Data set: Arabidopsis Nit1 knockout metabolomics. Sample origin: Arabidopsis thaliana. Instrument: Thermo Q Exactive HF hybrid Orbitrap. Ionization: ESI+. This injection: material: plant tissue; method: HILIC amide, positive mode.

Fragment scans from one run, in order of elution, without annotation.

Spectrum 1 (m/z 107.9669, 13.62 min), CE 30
|m/z|I|
|---:|---:|
|50.5673|84|
|53.6441|74|
|69.8259|100|
|77.9807|75|
|92.8739|79|

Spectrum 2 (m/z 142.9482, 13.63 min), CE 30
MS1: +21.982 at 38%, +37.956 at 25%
|m/z|I|
|---:|---:|
|83.2848|100|

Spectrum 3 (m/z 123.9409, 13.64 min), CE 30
|m/z|I|
|---:|---:|
|124.0396|67|
|124.0593|9|
|124.0869|100|
|124.1124|11|

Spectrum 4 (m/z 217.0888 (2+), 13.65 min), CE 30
|m/z|I|
|---:|---:|
|56.7734|4|
|57.0702|18|
|58.0735|6|
|58.1458|4|
|71.0049|4|
|76.1500|5|
|77.0391|3|
|78.4086|4|
|95.0492|18|
|96.0524|25|
|99.5712|4|
|106.0481|7|
|142.9960|84|
|143.9993|100|
|160.0222|67|
|161.0259|85|
|217.0871|14|
|219.6789|8|
|229.8201|4|

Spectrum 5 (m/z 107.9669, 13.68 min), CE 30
|m/z|I|
|---:|---:|
|65.6944|89|
|78.6842|88|
|83.3208|100|
|105.1181|82|

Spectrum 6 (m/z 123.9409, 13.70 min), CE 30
|m/z|I|
|---:|---:|
|83.0610|100|

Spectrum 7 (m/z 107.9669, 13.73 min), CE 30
|m/z|I|
|---:|---:|
|79.6394|69|
|80.0495|100|

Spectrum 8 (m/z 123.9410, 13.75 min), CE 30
|m/z|I|
|---:|---:|
|83.0605|100|
|96.0445|78|

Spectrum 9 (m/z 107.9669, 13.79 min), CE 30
|m/z|I|
|---:|---:|
|86.2001|100|

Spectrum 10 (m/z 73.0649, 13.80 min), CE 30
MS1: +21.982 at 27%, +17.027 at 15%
|m/z|I|
|---:|---:|
|55.0546|100|
|73.0649|17|

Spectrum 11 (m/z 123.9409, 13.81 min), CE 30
|m/z|I|
|---:|---:|
|50.9866|81|
|62.1423|100|

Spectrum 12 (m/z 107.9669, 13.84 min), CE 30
|m/z|I|
|---:|---:|
|66.0268|75|
|70.9586|86|
|80.0497|100|

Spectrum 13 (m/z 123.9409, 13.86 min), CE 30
|m/z|I|
|---:|---:|
|52.1346|79|
|52.7908|77|
|66.1681|88|
|77.4042|100|
|100.3471|88|

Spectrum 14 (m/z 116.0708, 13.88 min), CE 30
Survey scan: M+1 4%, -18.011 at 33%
|m/z|I|
|---:|---:|
|70.0653|100|
|116.0710|23|

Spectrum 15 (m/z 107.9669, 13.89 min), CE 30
|m/z|I|
|---:|---:|
|65.9396|100|
|80.0494|100|
|96.1264|90|

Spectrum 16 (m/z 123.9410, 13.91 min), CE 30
|m/z|I|
|---:|---:|
|96.0444|100|

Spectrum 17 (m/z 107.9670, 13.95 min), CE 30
|m/z|I|
|---:|---:|
|55.3512|100|

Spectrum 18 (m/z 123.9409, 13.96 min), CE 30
|m/z|I|
|---:|---:|
|99.9059|100|

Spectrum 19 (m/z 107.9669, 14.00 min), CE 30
|m/z|I|
|---:|---:|
|85.8514|92|
|86.6685|86|
|98.4698|95|
|102.5858|100|
|107.9646|87|

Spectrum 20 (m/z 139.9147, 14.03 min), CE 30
|m/z|I|
|---:|---:|
|51.5853|80|
|73.5659|92|
|80.7749|82|
|96.8531|85|
|105.2522|86|
|124.6480|100|

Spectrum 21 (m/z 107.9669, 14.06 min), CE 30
|m/z|I|
|---:|---:|
|50.5067|99|
|51.9371|90|
|64.0196|100|
|90.1885|96|

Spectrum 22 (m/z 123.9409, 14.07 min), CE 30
|m/z|I|
|---:|---:|
|124.0395|68|
|124.0767|17|
|124.0870|100|
|124.1120|30|

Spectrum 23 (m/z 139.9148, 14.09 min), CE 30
|m/z|I|
|---:|---:|
|52.1646|86|
|53.6276|90|
|56.4547|94|
|70.5419|84|
|87.1546|100|
|133.5485|93|

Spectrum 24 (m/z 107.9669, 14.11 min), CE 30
|m/z|I|
|---:|---:|
|50.7924|74|
|52.5143|83|
|53.3363|83|
|63.1594|86|
|66.7106|75|
|70.7215|85|
|74.6603|100|
|84.0244|84|

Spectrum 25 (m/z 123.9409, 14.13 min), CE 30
|m/z|I|
|---:|---:|
|60.0706|98|
|66.9980|100|
|80.9936|92|
|103.0988|97|

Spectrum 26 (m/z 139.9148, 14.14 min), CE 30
|m/z|I|
|---:|---:|
|50.5362|80|
|51.6500|92|
|117.4787|100|

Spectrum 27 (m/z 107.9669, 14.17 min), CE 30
|m/z|I|
|---:|---:|
|81.0446|94|
|92.1237|100|

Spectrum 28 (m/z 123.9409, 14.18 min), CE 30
|m/z|I|
|---:|---:|
|124.0396|74|
|124.0590|10|
|124.0768|13|
|124.0869|100|
|124.1120|10|

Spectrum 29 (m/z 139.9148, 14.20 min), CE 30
|m/z|I|
|---:|---:|
|56.4648|75|
|104.5109|100|

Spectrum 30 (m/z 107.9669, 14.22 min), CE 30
|m/z|I|
|---:|---:|
|68.2928|97|
|73.3445|100|

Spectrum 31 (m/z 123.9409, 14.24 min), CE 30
|m/z|I|
|---:|---:|
|83.0776|88|
|89.8765|68|
|96.0448|100|

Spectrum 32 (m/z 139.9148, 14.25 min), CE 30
|m/z|I|
|---:|---:|
|59.8881|100|
|64.1349|75|
|82.9961|87|
|90.0085|75|
|93.2206|85|
|101.5159|81|
|126.3754|87|

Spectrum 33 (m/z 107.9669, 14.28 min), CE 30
|m/z|I|
|---:|---:|
|51.5333|88|
|53.6930|90|
|54.3229|100|
|59.1702|95|
|64.5489|89|

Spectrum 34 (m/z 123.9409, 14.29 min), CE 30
|m/z|I|
|---:|---:|
|62.0628|76|
|79.0544|100|

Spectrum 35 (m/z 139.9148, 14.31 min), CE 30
|m/z|I|
|---:|---:|
|54.8257|100|
|116.9712|91|

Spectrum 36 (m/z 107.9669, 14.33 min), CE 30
|m/z|I|
|---:|---:|
|62.4264|91|
|63.1373|84|
|72.3386|100|

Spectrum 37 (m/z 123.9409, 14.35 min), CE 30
|m/z|I|
|---:|---:|
|95.0609|100|

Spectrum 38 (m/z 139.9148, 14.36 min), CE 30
|m/z|I|
|---:|---:|
|54.0155|80|
|54.3186|85|
|64.3078|90|
|96.4986|100|
|116.9724|88|

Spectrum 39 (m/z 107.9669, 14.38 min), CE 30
|m/z|I|
|---:|---:|
|53.0811|79|
|80.0496|100|
|100.9873|80|

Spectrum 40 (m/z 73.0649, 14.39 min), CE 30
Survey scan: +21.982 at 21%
|m/z|I|
|---:|---:|
|55.0546|100|
|73.0649|25|

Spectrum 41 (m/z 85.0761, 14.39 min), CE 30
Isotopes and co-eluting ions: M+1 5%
|m/z|I|
|---:|---:|
|52.7323|98|
|81.3459|100|

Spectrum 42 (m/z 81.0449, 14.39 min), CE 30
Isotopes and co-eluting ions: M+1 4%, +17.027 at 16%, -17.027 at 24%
|m/z|I|
|---:|---:|
|63.0067|95|
|65.9937|100|
|81.0450|89|

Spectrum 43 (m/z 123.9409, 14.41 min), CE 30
|m/z|I|
|---:|---:|
|124.0396|51|
|124.0762|15|
|124.0868|100|
|124.1120|28|

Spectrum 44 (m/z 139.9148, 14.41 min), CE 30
|m/z|I|
|---:|---:|
|63.4091|66|
|65.9937|65|
|81.7290|63|
|116.9719|100|

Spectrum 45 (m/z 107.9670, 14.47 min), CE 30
|m/z|I|
|---:|---:|
|101.9958|100|

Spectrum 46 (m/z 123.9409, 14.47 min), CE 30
|m/z|I|
|---:|---:|
|118.9453|100|

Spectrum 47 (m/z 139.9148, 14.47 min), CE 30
|m/z|I|
|---:|---:|
|60.7698|54|
|63.5722|46|
|72.6426|46|
|100.1879|53|
|116.9720|100|

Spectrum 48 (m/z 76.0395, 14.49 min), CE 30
|m/z|I|
|---:|---:|
|76.0394|100|

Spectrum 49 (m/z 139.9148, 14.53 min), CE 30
|m/z|I|
|---:|---:|
|59.8351|100|
|71.7333|98|
|86.2774|96|
|94.7389|97|

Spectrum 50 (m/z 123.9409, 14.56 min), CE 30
|m/z|I|
|---:|---:|
|69.9996|100|

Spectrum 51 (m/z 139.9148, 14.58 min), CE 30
|m/z|I|
|---:|---:|
|77.5726|71|
|101.4348|75|
|116.9715|100|
|127.9516|66|

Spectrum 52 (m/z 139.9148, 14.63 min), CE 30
|m/z|I|
|---:|---:|
|58.5261|40|
|116.9719|100|

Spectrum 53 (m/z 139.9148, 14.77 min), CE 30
|m/z|I|
|---:|---:|
|63.0056|74|
|116.9720|100|
|131.9891|77|
|135.9100|94|

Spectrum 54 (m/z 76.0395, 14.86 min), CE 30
|m/z|I|
|---:|---:|
|64.0979|83|
|76.0396|100|
